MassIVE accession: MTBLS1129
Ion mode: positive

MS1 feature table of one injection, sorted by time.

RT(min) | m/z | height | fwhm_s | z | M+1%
10.96 | 231.904 | 2.4e3 | 3 | - | -
10.96 | 243.922 | 2.4e3 | 3 | - | -
10.96 | 334.870 | 4.3e3 | 20 | - | -
10.97 | 155.991 | 4.5e3 | 20 | - | -
10.97 | 352.884 | 2.2e3 | 2 | - | -
10.99 | 336.909 | 5.0e3 | 31 | - | -
11.00 | 295.880 | 3.1e3 | 27 | - | -
11.00 | 145.955 | 3.0e3 | 31 | - | -
11.00 | 288.920 | 2.4e3 | 16 | - | -
11.00 | 88.954 | 1.8e4 | 3 | - | -
11.00 | 77.039 | 8.1e3 | 2 | - | -
11.00 | 88.023 | 7.6e3 | 1 | - | -
11.00 | 350.837 | 7.4e3 | 3 | - | -
11.00 | 100.112 | 6.7e3 | 2 | - | -
11.00 | 280.097 | 6.2e3 | 2 | - | -
11.00 | 368.847 | 4.6e3 | 2 | - | -
11.00 | 317.056 | 2.4e3 | 2 | - | -
11.01 | 323.879 | 3.8e3 | 34 | - | -
11.02 | 219.896 | 4.8e3 | 45 | - | -
11.02 | 236.073 | 1.2e4 | 8 | - | -
11.02 | 255.000 | 2.6e3 | 11 | - | -
11.02 | 425.844 | 2.3e3 | 14 | - | -
11.02 | 352.879 | 2.2e3 | 21 | - | -
11.03 | 231.901 | 2.4e3 | 3 | - | -
11.05 | 216.086 | 2.3e3 | 6 | - | -
11.05 | 279.907 | 3.2e3 | 6 | - | -
11.07 | 231.904 | 2.6e3 | 6 | - | -
11.09 | 195.958 | 5.1e3 | 7 | - | -
11.10 | 277.870 | 2.4e3 | 3 | - | -
11.10 | 142.963 | 7.6e3 | 11 | - | -
11.11 | 305.901 | 6.5e3 | 30 | - | -
11.11 | 254.997 | 3.2e3 | 8 | - | -
11.11 | 354.915 | 2.6e3 | 2 | - | -
11.11 | 246.864 | 2.6e3 | 4 | - | -
11.11 | 243.922 | 2.2e3 | 18 | - | -
11.12 | 236.070 | 1.7e4 | 3 | - | -
11.13 | 272.933 | 2.6e3 | 2 | - | -
11.14 | 236.073 | 1.8e4 | 6 | - | -
11.15 | 236.942 | 4.7e3 | 2 | - | -
11.15 | 290.941 | 3.8e3 | 2 | - | -
11.16 | 257.979 | 4.0e3 | 8 | - | -
11.16 | 255.000 | 3.0e3 | 7 | - | -
11.17 | 274.958 | 2.7e3 | 12 | - | -
11.18 | 354.920 | 3.0e3 | 45 | - | -
11.18 | 355.041 | 2.7e3 | 46 | - | -
11.19 | 231.904 | 2.5e3 | 7 | - | -
11.19 | 236.939 | 5.0e3 | 7 | - | -
11.19 | 261.898 | 2.7e3 | 2 | - | -
11.20 | 146.974 | 2.7e3 | 2 | - | -
11.20 | 217.994 | 2.8e3 | 12 | - | -
11.20 | 247.891 | 2.7e3 | 12 | - | -
11.20 | 220.166 | 2.5e3 | 2 | - | -
11.21 | 195.960 | 5.1e3 | 9 | - | -
11.21 | 216.086 | 2.2e3 | 3 | - | -
11.22 | 155.980 | 3.7e3 | 6 | - | -
11.22 | 112.956 | 3.2e3 | 17 | - | -
11.23 | 155.975 | 3.6e3 | 3 | - | -
11.23 | 307.910 | 3.6e3 | 3 | - | -
11.24 | 261.898 | 2.8e3 | 8 | - | -
11.24 | 146.978 | 2.6e3 | 6 | - | -
11.24 | 279.907 | 3.9e3 | 23 | - | -
11.27 | 234.946 | 2.5e3 | 3 | - | -
11.27 | 257.979 | 5.0e3 | 2 | - | -
11.27 | 108.537 | 2.6e3 | 15 | - | -
11.28 | 236.942 | 4.5e3 | 3 | - | -
11.28 | 261.895 | 2.5e3 | 4 | - | -
11.29 | 278.935 | 3.0e3 | 47 | - | -
11.29 | 274.958 | 2.6e3 | 8 | - | -
11.30 | 216.089 | 2.4e3 | 7 | - | -
11.31 | 195.956 | 4.7e3 | 5 | - | -
11.32 | 219.005 | 4.8e3 | 18 | - | -
11.33 | 108.535 | 2.7e3 | 10 | - | -
11.33 | 216.083 | 2.5e3 | 5 | - | -
11.33 | 239.966 | 2.4e3 | 4 | - | -
11.34 | 146.974 | 2.5e3 | 5 | - | -
11.36 | 237.074 | 2.7e3 | 26 | - | -
11.37 | 155.976 | 3.5e3 | 5 | - | -
11.38 | 274.958 | 3.2e3 | 5 | - | -
11.38 | 169.042 | 2.6e3 | 3 | - | -
11.39 | 273.951 | 1.8e4 | 28 | - | -
11.41 | 291.962 | 2.4e3 | 12 | - | -
11.42 | 220.169 | 3.0e3 | 8 | - | -
11.44 | 155.976 | 3.4e3 | 16 | - | -
11.44 | 247.891 | 2.4e3 | 2 | - | -
11.45 | 247.894 | 2.4e3 | 3 | - | -
11.46 | 236.942 | 4.5e3 | 3 | - | -
11.46 | 185.559 | 2.9e3 | 26 | - | -
11.46 | 261.898 | 2.3e3 | 6 | - | -
11.48 | 236.939 | 4.3e3 | 7 | - | -
11.49 | 112.978 | 2.9e3 | 7 | - | -
11.50 | 198.941 | 1.3e4 | 1 | - | -
11.50 | 77.038 | 1.2e4 | 2 | - | -
11.50 | 448.840 | 1.1e4 | 2 | - | -
11.50 | 88.023 | 1.1e4 | 1 | - | -
11.50 | 231.909 | 8.6e3 | 1 | - | -
11.50 | 220.874 | 7.7e3 | 2 | - | -
11.50 | 100.111 | 6.8e3 | 2 | - | -
11.50 | 368.846 | 6.5e3 | 2 | - | -
11.50 | 229.143 | 3.3e3 | 8 | - | -
11.50 | 256.951 | 2.4e3 | 32 | - | -
11.50 | 464.811 | 2.3e3 | 2 | - | -
11.51 | 185.563 | 2.8e3 | 2 | - | -
11.51 | 247.891 | 2.4e3 | 16 | - | -
11.52 | 271.916 | 8.4e3 | 4 | - | -
11.53 | 220.166 | 3.1e3 | 3 | - | -
11.54 | 220.169 | 3.0e3 | 7 | - | -
11.59 | 241.983 | 2.2e3 | 2 | - | -
11.60 | 236.942 | 4.3e3 | 3 | - | -
11.60 | 156.042 | 3.5e3 | 4 | - | -
11.60 | 112.956 | 2.6e3 | 2 | - | -
11.62 | 274.965 | 2.9e3 | 3 | - | -
11.62 | 216.083 | 2.5e3 | 2 | - | -
11.62 | 239.966 | 2.5e3 | 5 | - | -
11.63 | 255.945 | 7.3e3 | 5 | - | -
11.64 | 257.979 | 6.8e3 | 5 | - | -
11.66 | 279.096 | 4.1e3 | 3 | - | -
11.67 | 220.169 | 3.2e3 | 6 | - | -
11.67 | 236.942 | 4.0e3 | 3 | - | -
11.68 | 261.898 | 2.4e3 | 8 | - | -
11.71 | 165.049 | 3.6e3 | 3 | - | -
11.72 | 231.907 | 3.3e3 | 6 | - | -
11.73 | 257.979 | 6.9e3 | 2 | - | -
11.73 | 271.916 | 6.4e3 | 4 | - | -
11.74 | 273.951 | 1.7e4 | 3 | - | -
11.74 | 131.974 | 2.5e3 | 4 | - | -
11.74 | 274.965 | 3.1e3 | 6 | - | -
11.75 | 220.166 | 3.0e3 | 3 | - | -
11.76 | 272.933 | 3.1e3 | 28 | - | -
11.76 | 216.089 | 2.3e3 | 3 | - | -
11.77 | 257.975 | 7.1e3 | 3 | - | -
11.77 | 236.942 | 3.8e3 | 3 | - | -
11.78 | 239.969 | 2.7e3 | 5 | - | -
11.80 | 255.942 | 7.7e3 | 15 | - | -
11.82 | 257.979 | 7.4e3 | 8 | - | -
11.84 | 219.005 | 3.0e3 | 8 | - | -
11.86 | 241.995 | 2.8e3 | 8 | - | -
11.92 | 255.945 | 7.4e3 | 5 | - | -
11.93 | 257.975 | 7.5e3 | 3 | - | -
11.94 | 239.969 | 2.6e3 | 4 | - | -
11.95 | 255.942 | 7.2e3 | 3 | - | -
